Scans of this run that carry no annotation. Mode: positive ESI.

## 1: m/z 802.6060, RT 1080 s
<pre>
184.074 = 10000
619.465 = 4458
146.982 = 2839
444.220 = 2279
502.330 = 1519
683.448 = 1503
185.078 = 1399
445.223 = 1366
597.499 = 1040
104.107 = 716
503.330 = 548
504.302 = 547
682.452 = 508
503.287 = 493
653.442 = 464
175.868 = 462
674.316 = 453
124.999 = 431
374.058 = 430
666.510 = 425
688.957 = 425
464.365 = 403
</pre>

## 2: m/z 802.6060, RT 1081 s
<pre>
744.463 = 10000
743.418 = 3040
742.398 = 1138
617.450 = 464
619.396 = 447
503.282 = 374
</pre>

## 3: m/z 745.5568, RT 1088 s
<pre>
184.074 = 10000
185.077 = 2532
186.078 = 1028
125.000 = 313
</pre>

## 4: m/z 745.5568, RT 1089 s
<pre>
184.012 = 10000
184.997 = 2944
622.493 = 1641
186.074 = 896
362.307 = 618
728.501 = 354
385.321 = 326
</pre>

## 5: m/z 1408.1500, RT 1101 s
<pre>
704.470 = 10000
703.539 = 8706
887.524 = 7446
886.539 = 5107
705.460 = 1608
888.495 = 1500
702.925 = 576
718.485 = 410
686.534 = 361
</pre>

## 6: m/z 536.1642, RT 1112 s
<pre>
281.052 = 10000
299.062 = 7471
415.038 = 5571
149.045 = 5146
344.977 = 1820
341.018 = 1520
221.085 = 1389
147.066 = 1287
223.064 = 1180
326.966 = 1178
359.029 = 1157
167.056 = 676
239.096 = 458
225.043 = 386
355.071 = 342
503.109 = 322
</pre>

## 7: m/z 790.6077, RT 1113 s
<pre>
732.526 = 10000
184.024 = 1566
649.468 = 1127
</pre>

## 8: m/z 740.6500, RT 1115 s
<pre>
183.989 = 10000
710.672 = 4065
184.991 = 2651
722.567 = 1425
185.993 = 985
555.591 = 377
480.409 = 322
</pre>

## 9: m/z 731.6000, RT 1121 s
<pre>
184.073 = 10000
185.077 = 2563
186.078 = 1141
</pre>

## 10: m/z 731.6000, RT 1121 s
<pre>
184.031 = 10000
185.063 = 3298
713.535 = 2145
186.048 = 1141
</pre>

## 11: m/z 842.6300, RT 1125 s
<pre>
184.073 = 10000
621.487 = 4846
820.517 = 1960
526.328 = 1859
146.982 = 1831
478.330 = 1409
599.506 = 1290
624.298 = 1281
745.483 = 1035
761.443 = 760
622.491 = 737
313.276 = 683
282.039 = 656
565.230 = 564
99.986 = 511
418.436 = 508
528.439 = 508
657.600 = 469
342.027 = 465
569.913 = 444
430.122 = 439
756.147 = 438
</pre>

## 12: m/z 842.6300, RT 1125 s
<pre>
784.593 = 10000
804.510 = 8496
657.553 = 2932
805.603 = 2275
783.645 = 1689
184.034 = 948
782.677 = 605
745.427 = 457
656.546 = 442
760.735 = 416
</pre>

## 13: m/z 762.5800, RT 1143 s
<pre>
184.074 = 10000
186.078 = 4680
185.077 = 4312
187.082 = 1076
125.000 = 364
</pre>

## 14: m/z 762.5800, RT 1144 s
<pre>
183.950 = 10000
184.965 = 5220
185.978 = 4858
186.990 = 1331
188.051 = 323
</pre>

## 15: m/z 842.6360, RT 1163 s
<pre>
784.478 = 10000
783.511 = 4854
659.423 = 1009
657.530 = 875
782.806 = 505
</pre>

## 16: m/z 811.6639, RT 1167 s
<pre>
183.977 = 10000
753.515 = 9985
184.994 = 1859
185.992 = 883
</pre>

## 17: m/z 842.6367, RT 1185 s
<pre>
784.502 = 10000
783.475 = 3145
657.492 = 1539
184.037 = 981
782.504 = 384
550.394 = 344
</pre>

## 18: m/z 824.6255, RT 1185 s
<pre>
184.073 = 10000
198.089 = 2307
185.077 = 1622
528.348 = 652
278.901 = 627
710.937 = 596
343.046 = 581
418.489 = 547
312.738 = 537
376.329 = 525
394.371 = 516
289.337 = 503
292.265 = 498
255.008 = 464
</pre>

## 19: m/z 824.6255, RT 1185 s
<pre>
765.433 = 10000
766.513 = 9092
764.709 = 1538
183.999 = 1130
641.502 = 834
528.285 = 641
547.556 = 609
806.722 = 535
478.431 = 381
794.671 = 328
</pre>

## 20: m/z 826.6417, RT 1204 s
<pre>
767.547 = 10000
768.633 = 9082
603.574 = 3865
184.076 = 2969
643.364 = 1968
796.913 = 1921
462.468 = 1909
791.757 = 1687
808.729 = 1525
641.696 = 1340
440.232 = 1177
741.685 = 1123
524.729 = 959
806.813 = 959
464.308 = 908
766.690 = 894
780.900 = 805
343.182 = 742
488.211 = 723
803.491 = 720
765.592 = 692
809.464 = 674
</pre>

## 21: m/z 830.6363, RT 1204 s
<pre>
184.074 = 10000
647.569 = 4609
647.498 = 3411
146.982 = 2490
771.565 = 1232
646.558 = 829
625.521 = 550
576.656 = 380
498.439 = 368
492.687 = 360
370.063 = 360
824.115 = 340
720.649 = 327
559.446 = 325
</pre>

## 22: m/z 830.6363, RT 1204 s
<pre>
771.451 = 10000
772.528 = 3975
647.457 = 1686
184.041 = 457
790.706 = 403
794.541 = 374
</pre>

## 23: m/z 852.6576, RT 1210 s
<pre>
794.599 = 10000
711.530 = 1553
793.550 = 1464
835.320 = 593
818.411 = 577
832.734 = 569
710.860 = 519
529.867 = 500
792.626 = 402
585.561 = 402
609.408 = 377
529.087 = 346
819.279 = 335
488.333 = 330
343.066 = 311
</pre>

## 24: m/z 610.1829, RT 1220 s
<pre>
355.070 = 10000
221.085 = 3193
285.010 = 2148
281.052 = 1943
400.985 = 1510
149.045 = 1509
299.062 = 1404
415.037 = 1053
266.999 = 999
239.095 = 972
418.995 = 476
147.066 = 406
344.977 = 351
</pre>

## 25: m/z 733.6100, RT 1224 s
<pre>
184.027 = 10000
185.004 = 2649
715.632 = 2017
186.072 = 1554
</pre>

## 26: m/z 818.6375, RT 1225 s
<pre>
760.594 = 10000
184.047 = 2671
759.632 = 2515
633.634 = 883
677.565 = 768
689.859 = 523
</pre>

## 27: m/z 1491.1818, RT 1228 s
<pre>
943.554 = 10000
760.544 = 8940
731.561 = 5078
774.634 = 956
713.568 = 338
745.570 = 318
</pre>

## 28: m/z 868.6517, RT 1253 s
<pre>
810.593 = 10000
683.597 = 4746
809.545 = 1654
808.537 = 1243
502.288 = 1146
506.311 = 589
584.335 = 461
504.368 = 443
</pre>

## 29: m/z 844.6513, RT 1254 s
<pre>
786.572 = 10000
659.649 = 1097
785.473 = 1058
184.193 = 321
</pre>

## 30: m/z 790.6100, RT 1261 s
<pre>
184.074 = 10000
185.077 = 4280
186.078 = 4163
187.082 = 822
125.000 = 399
649.516 = 311
</pre>

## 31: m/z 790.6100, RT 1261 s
<pre>
184.004 = 10000
185.012 = 4646
185.987 = 3833
649.451 = 1404
747.413 = 1337
187.000 = 676
</pre>

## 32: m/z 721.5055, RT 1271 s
<pre>
184.000 = 10000
280.288 = 2412
597.503 = 2230
185.074 = 1788
580.503 = 921
186.072 = 849
283.175 = 612
682.540 = 477
465.400 = 475
481.428 = 452
702.640 = 426
596.529 = 394
619.522 = 371
669.779 = 344
663.407 = 329
482.458 = 307
</pre>

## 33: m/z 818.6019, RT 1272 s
<pre>
183.985 = 10000
759.439 = 2957
550.259 = 1594
633.537 = 920
675.664 = 663
677.513 = 625
676.542 = 590
506.315 = 394
758.519 = 381
508.295 = 342
502.296 = 320
</pre>

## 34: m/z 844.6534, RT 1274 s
<pre>
785.588 = 10000
786.623 = 8579
659.633 = 2522
184.137 = 2385
784.915 = 847
661.587 = 728
550.405 = 570
826.676 = 351
</pre>

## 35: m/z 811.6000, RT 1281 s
<pre>
183.969 = 10000
751.471 = 4395
752.483 = 1196
184.976 = 792
627.489 = 785
750.597 = 764
668.641 = 452
</pre>

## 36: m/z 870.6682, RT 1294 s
<pre>
812.577 = 10000
811.583 = 2991
685.608 = 812
824.614 = 386
810.921 = 362
490.405 = 311
</pre>

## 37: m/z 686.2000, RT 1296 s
<pre>
343.016 = 10000
341.018 = 9463
359.029 = 7754
361.026 = 7583
221.085 = 6821
355.071 = 6074
149.045 = 5693
357.068 = 5630
342.018 = 5186
225.043 = 4802
431.088 = 4282
360.030 = 3916
356.071 = 3066
281.052 = 2698
285.010 = 2512
402.984 = 2390
239.095 = 2158
223.079 = 2072
429.089 = 1667
222.085 = 1599
299.062 = 1573
207.033 = 1510
</pre>

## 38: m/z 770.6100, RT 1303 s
<pre>
629.500 = 10000
184.021 = 4316
710.491 = 1906
711.473 = 608
502.385 = 319
</pre>

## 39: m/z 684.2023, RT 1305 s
<pre>
341.018 = 10000
359.029 = 7798
355.071 = 6948
221.085 = 4656
429.089 = 4199
225.043 = 2944
149.045 = 2922
266.285 = 2515
285.010 = 1932
281.051 = 1884
400.985 = 1617
239.095 = 1420
299.062 = 1323
292.300 = 1030
475.005 = 831
147.066 = 792
223.064 = 760
207.032 = 749
266.999 = 726
418.995 = 543
167.056 = 446
415.035 = 309
</pre>

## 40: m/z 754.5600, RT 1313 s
<pre>
393.245 = 10000
392.242 = 6606
394.239 = 5352
736.496 = 2700
362.230 = 2537
363.240 = 1686
361.227 = 1519
735.508 = 507
</pre>

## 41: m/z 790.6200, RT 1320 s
<pre>
183.988 = 10000
184.984 = 1833
747.401 = 1173
343.129 = 500
</pre>

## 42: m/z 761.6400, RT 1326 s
<pre>
183.999 = 10000
185.001 = 2583
743.598 = 1779
185.989 = 1027
</pre>

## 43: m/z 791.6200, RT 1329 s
<pre>
184.074 = 10000
185.077 = 2910
186.078 = 1893
125.000 = 389
</pre>

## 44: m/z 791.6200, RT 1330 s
<pre>
184.024 = 10000
184.999 = 2996
186.013 = 1450
762.082 = 371
</pre>

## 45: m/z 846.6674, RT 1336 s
<pre>
788.497 = 10000
661.585 = 4199
787.519 = 2808
816.505 = 405
789.127 = 303
</pre>

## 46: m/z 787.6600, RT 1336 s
<pre>
184.040 = 10000
185.061 = 2245
769.755 = 2003
186.071 = 828
</pre>

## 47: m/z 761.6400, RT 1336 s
<pre>
184.026 = 10000
185.013 = 2507
743.590 = 1582
186.007 = 957
</pre>

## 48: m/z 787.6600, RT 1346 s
<pre>
184.039 = 10000
769.703 = 2457
185.015 = 2410
186.081 = 850
768.592 = 385
</pre>

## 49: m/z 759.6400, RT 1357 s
<pre>
184.015 = 10000
504.063 = 6309
281.026 = 5815
503.063 = 3770
282.022 = 3577
430.054 = 3428
429.063 = 2520
741.702 = 1855
298.988 = 1159
355.068 = 934
340.991 = 911
356.042 = 822
341.974 = 819
300.006 = 737
416.077 = 469
415.010 = 447
184.790 = 397
</pre>

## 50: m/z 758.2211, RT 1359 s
<pre>
281.051 = 10000
299.062 = 7510
341.018 = 7168
149.045 = 6230
415.037 = 5889
359.029 = 5635
221.085 = 4976
355.070 = 4849
184.074 = 3481
225.043 = 3035
429.089 = 1770
344.977 = 1678
239.095 = 1625
147.066 = 1554
285.010 = 1345
326.966 = 1096
207.033 = 914
167.056 = 865
475.003 = 768
266.999 = 571
400.985 = 564
503.108 = 461
</pre>

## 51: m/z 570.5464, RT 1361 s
<pre>
272.234 = 10000
225.125 = 5322
299.264 = 4470
254.257 = 2932
328.268 = 1736
271.264 = 1244
135.095 = 1215
496.508 = 894
148.983 = 607
137.040 = 522
123.055 = 491
163.025 = 418
121.037 = 408
207.161 = 400
151.063 = 391
172.165 = 375
253.238 = 348
158.067 = 337
</pre>

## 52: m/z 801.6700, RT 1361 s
<pre>
183.962 = 10000
184.941 = 2417
783.622 = 2002
782.597 = 1372
185.961 = 685
</pre>

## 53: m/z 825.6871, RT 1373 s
<pre>
183.999 = 10000
766.568 = 3411
807.644 = 2322
765.586 = 1179
795.834 = 644
796.587 = 360
</pre>

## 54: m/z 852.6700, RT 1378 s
<pre>
183.994 = 10000
185.019 = 1996
793.541 = 1830
792.579 = 910
186.011 = 704
</pre>

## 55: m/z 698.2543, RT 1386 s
<pre>
221.085 = 10000
225.043 = 7148
149.045 = 5386
281.052 = 4048
239.095 = 3394
299.062 = 3230
295.104 = 2795
207.033 = 2054
147.066 = 1405
355.071 = 1045
369.122 = 919
167.056 = 742
209.012 = 467
313.114 = 317
</pre>

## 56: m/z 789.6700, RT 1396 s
<pre>
183.994 = 10000
184.997 = 2059
771.670 = 1393
770.582 = 1343
185.996 = 555
</pre>

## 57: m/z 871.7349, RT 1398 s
<pre>
813.667 = 10000
812.609 = 6509
688.673 = 5410
825.634 = 2249
854.039 = 1967
811.706 = 1865
839.625 = 1615
689.558 = 1588
787.574 = 1505
752.673 = 1306
768.741 = 1081
854.835 = 1051
686.318 = 908
827.803 = 850
587.525 = 839
824.528 = 792
840.643 = 768
613.523 = 698
835.652 = 688
745.995 = 541
794.515 = 509
796.015 = 508
</pre>

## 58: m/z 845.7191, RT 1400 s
<pre>
761.491 = 10000
184.041 = 6606
827.734 = 6040
268.097 = 5688
836.406 = 4595
631.656 = 3821
630.675 = 3762
815.940 = 3657
816.642 = 3513
269.135 = 2322
662.667 = 2047
531.090 = 2008
789.197 = 1665
613.711 = 1434
638.468 = 1357
607.530 = 1350
807.033 = 1326
828.677 = 1287
656.591 = 1096
786.594 = 1089
250.178 = 1027
520.772 = 1025
</pre>

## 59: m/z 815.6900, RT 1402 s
<pre>
184.001 = 10000
797.598 = 2996
184.988 = 2485
185.991 = 908
</pre>

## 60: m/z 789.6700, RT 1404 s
<pre>
183.994 = 10000
184.987 = 2622
771.648 = 2266
185.995 = 872
770.593 = 395
</pre>

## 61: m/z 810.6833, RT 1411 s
<pre>
627.589 = 10000
626.585 = 8320
751.581 = 4739
184.073 = 4570
750.578 = 3806
146.982 = 2023
</pre>

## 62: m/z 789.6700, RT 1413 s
<pre>
183.987 = 10000
184.997 = 2494
771.596 = 1787
770.572 = 754
185.957 = 698
</pre>

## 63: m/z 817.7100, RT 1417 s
<pre>
184.045 = 10000
185.032 = 2307
799.700 = 1311
186.027 = 930
788.653 = 343
</pre>

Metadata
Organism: Homo sapiens
Instrument: LTQ Velos ETD
Preparation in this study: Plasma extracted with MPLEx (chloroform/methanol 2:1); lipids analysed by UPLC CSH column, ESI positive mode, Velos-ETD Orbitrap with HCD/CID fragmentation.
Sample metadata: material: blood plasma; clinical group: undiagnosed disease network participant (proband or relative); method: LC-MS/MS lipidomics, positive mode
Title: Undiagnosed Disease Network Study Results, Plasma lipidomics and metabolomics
